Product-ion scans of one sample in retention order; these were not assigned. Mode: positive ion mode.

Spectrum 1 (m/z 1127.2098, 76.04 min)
strong (>30%): 1109.291
medium (5-30%): 552.642 715.921 971.297 1039.437 1053.084 1067.283 1069.463 1080.395 1083.279 1095.444 1110.312
weak (<5%): 757.228 844.864 986.423 1071.464 1099.232 1107.666

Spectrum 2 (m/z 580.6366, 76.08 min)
strong (>30%): 562.781 563.762

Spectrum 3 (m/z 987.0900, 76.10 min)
strong (>30%): 969.284 970.198
medium (5-30%): 603.665 631.731 687.870 927.195 929.363 952.286 968.305
weak (<5%): 575.669 659.823 663.885 715.961 817.890 901.005 931.212 942.667 944.191

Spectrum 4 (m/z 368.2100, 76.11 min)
strong (>30%): 132.130
medium (5-30%): 350.208
weak (<5%): 111.126 175.205 211.006 308.322 309.230 310.207 312.332 322.167 325.357 326.339 332.235 340.405 351.187

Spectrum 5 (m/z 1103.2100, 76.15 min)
strong (>30%): 1048.157 1085.397
medium (5-30%): 277.185 690.597 705.652 809.131 850.843 856.333 893.318 977.283 985.353 994.379 1017.238 1019.411 1047.132 1055.306 1064.495 1086.341

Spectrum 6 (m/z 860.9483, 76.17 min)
strong (>30%): 860.949
medium (5-30%): 296.330 300.325 356.388
weak (<5%): 272.294 282.315 328.357 338.377 352.393 842.938

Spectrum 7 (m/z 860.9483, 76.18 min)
strong (>30%): 300.339 843.129
medium (5-30%): 296.341 328.395 844.088
weak (<5%): 301.330

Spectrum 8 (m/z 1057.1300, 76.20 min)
strong (>30%): 1040.296
medium (5-30%): 1022.312 1039.360
weak (<5%): 594.735 944.273 997.278 999.408 1004.315 1015.493 1021.238 1024.593 1027.467 1038.701 1041.166

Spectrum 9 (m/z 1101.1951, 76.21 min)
strong (>30%): 1048.295 1066.215 1082.649 1083.467 1084.320
medium (5-30%): 606.879 689.976 715.857 717.912 801.911 827.955 1038.621 1041.258 1043.303 1045.405 1046.124 1065.058 1066.932

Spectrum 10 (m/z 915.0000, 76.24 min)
strong (>30%): 897.093 898.124
medium (5-30%): 356.416 590.846 591.863 592.877 646.937 841.289 854.948 857.069 879.033 880.088 886.261 898.766
weak (<5%): 603.776 870.065 881.014 887.280

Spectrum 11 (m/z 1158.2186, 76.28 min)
strong (>30%): 903.100 1101.233 1103.187 1129.340 1141.403
medium (5-30%): 267.260 810.930 818.287 878.962 907.426 935.236 977.287 1053.476 1088.474 1096.139 1142.392 1143.031 1144.529

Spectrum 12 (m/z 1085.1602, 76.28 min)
strong (>30%): 184.073
medium (5-30%): 123.116 189.233 243.173 538.597 706.088 994.919 1067.188
weak (<5%): 126.970 161.929 241.144 285.161 292.928 667.872 698.814 841.568 1036.286 1055.208

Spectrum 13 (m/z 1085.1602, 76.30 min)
strong (>30%): 1050.390 1067.353
medium (5-30%): 760.963 1011.352 1025.311 1032.348 1049.267 1066.633 1068.291
weak (<5%): 538.826 831.951 832.826 833.754 1026.345 1028.229 1029.255 1051.540 1053.364

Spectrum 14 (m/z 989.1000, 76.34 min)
strong (>30%): 971.418 972.330
medium (5-30%): 356.373 689.879 715.872 892.082 926.147 929.130 954.416 957.268 970.461
weak (<5%): 577.672 605.679 687.859 891.117 942.161 953.551 958.155

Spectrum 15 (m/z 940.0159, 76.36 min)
strong (>30%): 922.104
medium (5-30%): 477.671 561.811 603.855 642.927 687.943 715.995 744.007 800.013 814.119 842.037 856.113 870.229 879.607 882.147 884.137 913.134 923.194

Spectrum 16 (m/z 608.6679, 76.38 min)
strong (>30%): 590.792 591.787
medium (5-30%): 296.367 352.435

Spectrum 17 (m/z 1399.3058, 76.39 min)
strong (>30%): 1383.619
medium (5-30%): 409.415 435.716 552.741 586.834 627.578 955.195 1041.153 1067.162 1092.022 1095.072 1165.405 1233.519 1340.523 1342.634 1344.721 1381.746 1382.942

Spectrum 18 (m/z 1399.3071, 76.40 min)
strong (>30%): 1382.561
medium (5-30%): 483.541 491.522 531.628 543.582 551.706 658.853 667.673 679.821 750.002 986.050 1022.147 1026.173 1122.229 1158.245 1258.356 1286.364 1300.429

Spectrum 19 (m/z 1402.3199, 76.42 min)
strong (>30%): 1384.742 1385.585
medium (5-30%): 571.699 600.747 613.715 754.751 826.031 1025.305 1110.672 1315.582 1318.384 1342.738 1343.842 1344.673 1345.731 1346.831 1357.614 1383.630

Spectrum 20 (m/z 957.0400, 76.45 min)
strong (>30%): 939.202 940.236
medium (5-30%): 896.843 921.160 922.186 938.520
weak (<5%): 616.655 631.932 657.769 799.721 859.106 897.738 898.503 899.229 911.183 923.492 926.273 927.670

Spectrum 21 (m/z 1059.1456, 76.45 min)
strong (>30%): 184.072 201.126
medium (5-30%): 100.951 134.895 173.095 202.087 258.318 347.295 377.090 535.152 597.931 872.385 1035.673 1059.135

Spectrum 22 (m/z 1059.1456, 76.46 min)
strong (>30%): 1043.305
medium (5-30%): 1042.080
weak (<5%): 705.321 794.137 807.000 807.769 934.109 963.225 1002.197 1007.402 1015.097 1025.298 1028.377 1044.090

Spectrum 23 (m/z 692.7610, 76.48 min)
strong (>30%): 692.763
medium (5-30%): 282.315 352.393 380.424 674.752
weak (<5%): 184.073 338.377 356.388 366.408 384.419 492.549 520.581 522.596 538.592 675.760

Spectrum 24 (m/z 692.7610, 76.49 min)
strong (>30%): 674.926 675.899
medium (5-30%): 282.309 352.436 492.666 520.717 522.691 538.753
weak (<5%): 296.344 328.347

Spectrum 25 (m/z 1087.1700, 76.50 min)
strong (>30%): 184.073
medium (5-30%): 140.176 203.141 239.976 258.155 372.830 442.367 492.518 566.709 697.381 832.145 1047.732 1054.946 1069.105

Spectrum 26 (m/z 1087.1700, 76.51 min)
strong (>30%): 1052.286 1070.327
medium (5-30%): 1002.395 1026.640 1027.404 1034.350 1068.622 1069.396
weak (<5%): 821.370 834.915 1013.240 1014.453 1024.296 1028.425 1030.273 1041.438 1045.286 1057.825

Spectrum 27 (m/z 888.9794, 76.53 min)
strong (>30%): 888.980
medium (5-30%): 300.325 328.357 356.388
weak (<5%): 268.299 272.294 282.315 296.330 310.346 324.362 338.377 352.393 384.419 870.971

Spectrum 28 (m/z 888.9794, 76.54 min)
strong (>30%): 871.169
medium (5-30%): 272.298 300.364 338.408 872.168

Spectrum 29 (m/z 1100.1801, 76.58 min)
strong (>30%): 1065.375 1081.560 1082.551 1083.385
medium (5-30%): 353.319 577.756 776.173 881.027 955.626 1039.776 1040.555 1042.223 1044.256 1047.253 1055.878 1064.268 1066.578 1084.335

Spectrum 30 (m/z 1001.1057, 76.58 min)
strong (>30%): 1001.098
medium (5-30%): 140.144 169.168 300.325 983.065
weak (<5%): 97.101 109.101 123.116 134.079 184.073 201.078 270.869 273.135 534.337 616.464 724.279 872.593 903.975

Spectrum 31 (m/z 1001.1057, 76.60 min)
strong (>30%): 983.155 984.073
medium (5-30%): 862.523 888.366 903.311 937.999 941.103 941.980 957.494 959.236 965.389 966.189 968.992 971.212
weak (<5%): 768.633 943.146 955.359 964.712

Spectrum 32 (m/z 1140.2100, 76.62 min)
strong (>30%): 1122.293
medium (5-30%): 1067.033 1079.897 1084.417 1105.408 1123.330
weak (<5%): 828.978 873.984 881.472 952.181 1052.269 1076.573 1092.461 1097.868 1104.605 1106.471 1110.174 1112.680

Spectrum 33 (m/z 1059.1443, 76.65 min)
strong (>30%): 184.072 201.126 1059.146
medium (5-30%): 116.008 143.151 277.874 279.242 536.904 540.934 630.849 640.372 677.739 844.055 884.343

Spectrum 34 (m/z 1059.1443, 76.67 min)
strong (>30%): 1042.291
medium (5-30%): 1041.238
weak (<5%): 999.362 1003.750 1006.366 1024.252 1043.158 1050.170

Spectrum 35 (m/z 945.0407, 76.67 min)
strong (>30%): 945.042
medium (5-30%): 97.101 111.116 356.388
weak (<5%): 106.902 253.283 404.920 510.082 566.159 604.479 744.556 831.331 841.974 889.453

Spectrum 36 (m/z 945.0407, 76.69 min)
strong (>30%): 927.256 928.172
medium (5-30%): 926.343
weak (<5%): 352.398 622.875 782.871 783.885 816.802 870.272 884.891 885.853 886.977 889.318 899.202 901.282 910.021 915.147 929.155

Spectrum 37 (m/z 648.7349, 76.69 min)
strong (>30%): 648.735
weak (<5%): 340.393

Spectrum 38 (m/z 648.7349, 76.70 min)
strong (>30%): 630.674

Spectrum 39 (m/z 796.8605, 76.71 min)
strong (>30%): 796.861
weak (<5%): 665.737

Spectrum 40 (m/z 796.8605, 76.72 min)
strong (>30%): 665.905
medium (5-30%): 523.585 551.632 664.922
weak (<5%): 666.553 778.914 779.902

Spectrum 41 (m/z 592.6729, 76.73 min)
strong (>30%): 592.673
weak (<5%): 353.397

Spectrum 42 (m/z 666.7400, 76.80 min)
strong (>30%): 647.959 666.737
weak (<5%): 648.945

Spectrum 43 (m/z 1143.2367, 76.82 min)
strong (>30%): 891.727 1125.433
medium (5-30%): 441.467 606.728 610.895 749.796 809.854 833.299 872.270 898.337 910.177 1058.538 1082.333 1088.018 1088.731 1096.297 1108.403 1126.340

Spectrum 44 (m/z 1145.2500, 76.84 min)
strong (>30%): 892.726 893.749 1090.298 1127.378
medium (5-30%): 608.839 658.770 683.185 892.024 965.371 987.407 1002.180 1085.452 1089.356 1101.201 1107.352 1109.566 1115.709 1128.086

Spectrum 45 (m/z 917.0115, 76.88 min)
strong (>30%): 356.429 899.220 900.168
medium (5-30%): 300.289 352.385 831.832 857.935 885.436 887.218 898.442
weak (<5%): 594.744 604.814 617.688 664.847 856.923 858.951 868.135 881.956

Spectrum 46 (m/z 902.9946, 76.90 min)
strong (>30%): 603.654 885.190 886.120
medium (5-30%): 356.440 577.493 590.792 591.812 601.660 605.683 629.805 646.900 666.977 887.004
weak (<5%): 604.647 648.048

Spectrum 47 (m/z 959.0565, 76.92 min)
strong (>30%): 959.060
medium (5-30%): 646.721
weak (<5%): 109.100 125.033 198.075 209.779 260.865 275.013 317.878 392.873 401.177 632.716 647.720 650.704 839.028 941.054 942.049 956.956

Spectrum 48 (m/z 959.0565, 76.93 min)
strong (>30%): 941.230 942.255
medium (5-30%): 646.893 647.926 659.808 899.265 924.091 940.271
weak (<5%): 603.688 631.682 633.500 661.721 913.255 923.069

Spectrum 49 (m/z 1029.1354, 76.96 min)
strong (>30%): 1029.130
medium (5-30%): 221.037 316.312 331.679 343.117 360.877 415.122 568.382 754.419 971.751

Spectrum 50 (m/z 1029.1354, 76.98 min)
strong (>30%): 1011.278 1012.320
medium (5-30%): 370.258 969.288 970.018 971.001 999.034 1010.089
weak (<5%): 298.324 533.685 574.911 662.959 760.885 833.494 868.948 985.214 993.984 994.640

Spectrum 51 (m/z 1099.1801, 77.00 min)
strong (>30%): 1082.342
medium (5-30%): 594.785 1064.448 1081.488
weak (<5%): 986.305 1039.289 1041.432 1042.339 1043.383 1046.316 1063.468 1080.595 1083.381

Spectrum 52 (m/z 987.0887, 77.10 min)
strong (>30%): 970.231
medium (5-30%): 968.473 969.372
weak (<5%): 197.235 295.302 356.429 575.693 601.724 631.829 675.040 687.454 715.857 926.028 927.052 929.087 944.489 952.243 970.896

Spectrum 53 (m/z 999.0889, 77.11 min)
strong (>30%): 999.090
weak (<5%): 91.118 95.086 109.101 115.047 149.190 151.046 154.125 362.725 383.206 416.067 449.206 498.350 527.032 679.392 928.240

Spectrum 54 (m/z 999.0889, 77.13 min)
strong (>30%): 981.229 982.278
medium (5-30%): 729.873 840.037 901.181 923.017 938.941 941.355 942.332 955.777 957.066 962.810 964.192 969.076 983.128
weak (<5%): 715.804 907.276 925.032

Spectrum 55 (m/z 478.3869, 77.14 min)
strong (>30%): 460.459 461.458
medium (5-30%): 337.394 393.381 405.437 406.457 407.382 420.015 432.405 435.455 436.291 442.460 443.466 449.979 459.665 462.336
weak (<5%): 404.438 434.659

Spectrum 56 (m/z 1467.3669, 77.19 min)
strong (>30%): 1451.602
medium (5-30%): 477.550 861.300 865.903 875.431 906.026 909.005 917.279 1006.333 1091.204 1163.480 1215.334 1308.901 1394.516 1407.618 1408.716 1449.765 1450.736

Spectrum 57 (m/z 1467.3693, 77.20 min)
strong (>30%): 1450.743
medium (5-30%): 463.537 551.681 804.237 818.084 875.731 877.946 891.018 905.039 906.074 1022.298 1135.659 1219.557 1294.582 1365.718 1432.148 1449.046 1449.828

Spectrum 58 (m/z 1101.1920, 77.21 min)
strong (>30%): 201.126
medium (5-30%): 107.036 173.095 219.137 253.304 306.301 493.082 551.317 807.114 856.444 940.142
weak (<5%): 94.116 151.050 537.457

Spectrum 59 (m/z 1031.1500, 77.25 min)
strong (>30%): 1013.067 1014.027
medium (5-30%): 761.956 778.933 792.435 803.770 874.849 899.831 934.302 946.311 967.396 970.834 972.865 975.388 991.303 995.578 999.185 1002.250

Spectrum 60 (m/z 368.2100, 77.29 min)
strong (>30%): 132.154
medium (5-30%): 350.315 351.321
weak (<5%): 165.097 255.270 269.288 282.329 308.296 309.251 310.202 311.294 332.398 333.370 340.417 349.372

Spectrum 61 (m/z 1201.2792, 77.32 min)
strong (>30%): 1183.482
medium (5-30%): 499.538 596.778 652.738 679.858 682.747 978.820 1012.260 1047.157 1050.546 1125.664 1136.473 1141.868 1142.496 1145.185 1146.235 1150.600 1165.532

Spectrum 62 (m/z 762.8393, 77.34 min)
strong (>30%): 184.073 356.388
medium (5-30%): 185.077 762.843
weak (<5%): 124.999 186.077 300.325 338.377 744.836

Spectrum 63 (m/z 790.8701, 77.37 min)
strong (>30%): 300.325 790.872
medium (5-30%): 184.073 338.377 534.596
weak (<5%): 121.028 185.076 282.315 328.354 605.546 772.861

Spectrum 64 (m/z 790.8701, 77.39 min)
strong (>30%): 605.683 773.009 773.990
medium (5-30%): 184.079 282.341 338.402 534.728 535.810 660.900 702.975
weak (<5%): 591.480 697.436 730.704 731.655 732.833 745.003 746.656 747.648

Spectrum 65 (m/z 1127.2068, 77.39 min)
strong (>30%): 99.948 137.104 157.854 239.041 279.251 392.412 460.920 526.442 538.432 544.759 609.022 648.301 708.552 751.357 883.126 1118.818

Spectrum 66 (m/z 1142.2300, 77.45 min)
strong (>30%): 1124.463
medium (5-30%): 455.701 594.980 820.160 861.963 881.459 930.135 1029.065 1040.304 1042.313 1057.762 1081.137 1083.003 1107.416 1110.473 1112.225 1125.441 1140.310

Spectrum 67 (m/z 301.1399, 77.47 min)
strong (>30%): 240.236 283.279
medium (5-30%): 111.073 140.116 189.147 196.246 204.135 227.156 228.132 241.267 242.170 244.291 252.871 255.262 259.183 260.297 284.279
weak (<5%): 211.135

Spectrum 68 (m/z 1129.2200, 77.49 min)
strong (>30%): 1111.336
medium (5-30%): 495.327 623.973 803.185 830.791 835.117 888.960 1045.287 1068.346 1069.922 1074.052 1082.513 1085.766 1093.498 1094.312 1099.153 1112.110 1112.723

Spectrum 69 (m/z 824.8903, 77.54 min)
strong (>30%): 824.892
weak (<5%): 558.596 614.659

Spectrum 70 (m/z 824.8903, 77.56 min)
strong (>30%): 551.644 694.085
medium (5-30%): 808.019

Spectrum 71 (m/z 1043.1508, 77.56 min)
strong (>30%): 1043.146
medium (5-30%): 151.088 190.083 210.845 285.205 300.325 427.476 915.251 998.106 1025.138
weak (<5%): 106.907 125.095 140.143 543.112 592.380 663.329 968.199

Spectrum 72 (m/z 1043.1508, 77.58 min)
strong (>30%): 1025.278 1026.298
medium (5-30%): 300.358 787.907 791.009 930.192 931.060 955.324 957.968 983.235 984.062 985.128 996.584 1007.248 1008.269 1013.190 1024.558 1027.260

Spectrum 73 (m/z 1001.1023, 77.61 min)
strong (>30%): 983.255 984.238
medium (5-30%): 356.425 679.056 703.874 745.734 881.335 884.028 897.933 913.086 941.435 942.155 954.370 955.273 962.403 966.090 971.339 974.153

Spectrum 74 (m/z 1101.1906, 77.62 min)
strong (>30%): 106.902 201.126 265.903 610.207 750.175 958.923 1072.837
medium (5-30%): 96.854 102.064 189.859 220.952 250.947

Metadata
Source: Homo sapiens
MS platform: LTQ Orbitrap Velos
Study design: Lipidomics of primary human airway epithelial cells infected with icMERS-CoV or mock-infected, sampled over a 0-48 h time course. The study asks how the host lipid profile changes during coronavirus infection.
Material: primary human airway epithelial cells
Treatment: mock infection
Time: 36 h
Method: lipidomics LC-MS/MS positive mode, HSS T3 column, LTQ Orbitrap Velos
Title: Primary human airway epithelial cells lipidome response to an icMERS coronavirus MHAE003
